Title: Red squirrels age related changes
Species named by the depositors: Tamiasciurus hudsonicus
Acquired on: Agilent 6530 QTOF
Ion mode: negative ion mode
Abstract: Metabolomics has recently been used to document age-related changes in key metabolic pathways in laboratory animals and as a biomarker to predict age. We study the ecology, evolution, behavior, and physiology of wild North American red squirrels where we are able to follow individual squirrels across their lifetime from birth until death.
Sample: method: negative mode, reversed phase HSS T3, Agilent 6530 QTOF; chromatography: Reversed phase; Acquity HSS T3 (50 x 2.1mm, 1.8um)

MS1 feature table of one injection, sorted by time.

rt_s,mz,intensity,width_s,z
131,177.027,1.9e3,9,-
132,246.007,4.0e3,18,-
134,207.076,4.2e3,9,1
134,222.028,2.8e3,8,-
134,313.065,2.3e3,36,1
134,190.050,2.3e3,8,-
134,275.065,1.6e3,8,-
135,293.058,3.2e3,6,-
135,181.036,5.9e3,14,1
135,140.988,2.1e3,4,-
136,303.082,1.8e3,9,-
136,257.077,1.7e3,9,-
136,257.819,3.7e3,46,-
137,255.822,3.9e3,46,-
137,833.833,1.9e3,3,2
137,197.808,1.8e3,10,-
137,348.070,1.7e3,5,-
137,292.088,1.7e3,3,-
138,384.046,1.9e3,6,1
138,394.075,1.8e3,6,-
139,164.035,1.5e3,16,-
139,365.135,1.8e3,9,1
140,183.027,4.5e3,14,1
140,172.999,2.4e3,13,-
145,309.109,1.4e3,6,-
146,277.086,1.8e3,4,-
148,185.043,1.7e3,7,-
149,275.056,3.1e3,4,-
149,289.945,3.1e3,10,1
149,277.057,1.4e3,3,-
150,215.033,5.7e3,10,-
150,217.029,2.1e3,11,-
150,131.035,3.7e3,9,-
151,461.192,3.3e3,5,1
151,295.050,1.7e3,6,-
151,87.046,1.5e3,9,-
151,293.057,4.1e3,6,-
151,425.215,3.6e3,5,1
152,293.054,4.6e3,4,-
152,294.032,2.8e3,10,-
152,290.013,2.0e3,6,-
153,245.114,7.0e3,5,1
153,109.029,1.7e3,6,-
153,538.192,1.5e3,6,1
153,284.014,1.4e3,11,-
154,222.030,9.2e3,8,-
154,260.059,4.0e3,8,1
154,683.266,3.9e3,6,1
154,233.057,3.4e3,4,-
154,224.028,3.1e3,8,-
154,147.048,2.6e3,4,-
154,413.103,2.2e3,7,1
154,445.119,2.2e3,8,1
154,564.192,5.0e3,7,1
154,419.118,3.2e3,8,1
154,344.133,2.2e3,9,1
154,340.142,1.8e3,7,1
154,419.047,1.4e3,8,-
154,329.148,1.4e3,6,-
155,200.048,2.5e3,7,-
155,300.046,2.8e3,10,1
155,217.117,2.0e3,6,-
155,59.015,1.8e3,5,-
155,304.115,1.7e3,3,-
156,343.068,2.3e3,6,-
156,237.067,2.0e3,9,-
156,204.981,1.6e3,12,-
156,355.036,1.8e3,5,-
157,141.016,1.8e3,5,-
158,129.019,1.4e3,18,-
159,253.045,1.5e3,4,-
159,165.042,5.1e3,5,1
160,217.064,5.7e3,5,1
160,221.073,1.6e3,5,-
161,221.071,1.6e3,7,-
161,219.076,2.1e3,10,-
162,698.323,2.7e3,4,1
163,164.935,1.7e3,4,-
164,178.977,1.9e3,16,-
165,205.839,1.6e3,49,-
166,164.939,1.4e3,9,-
168,464.215,7.3e3,5,1
168,486.197,1.7e3,6,1
168,174.956,5.2e3,27,-
170,168.030,2.2e3,6,1
170,190.928,1.8e3,64,-
172,102.956,1.5e3,47,-
173,309.109,1.8e3,5,-
176,180.972,1.7e3,59,-
177,598.320,2.6e3,4,1
177,227.997,1.6e3,10,-
181,260.023,3.0e3,16,-
185,844.416,1.7e3,4,-
185,194.046,1.9e3,5,-
186,185.042,1.8e3,12,-
187,117.056,9.7e3,11,1
187,230.952,2.4e3,8,-
188,257.819,2.4e3,47,-
188,240.978,4.1e3,7,-
188,368.972,3.0e3,6,-
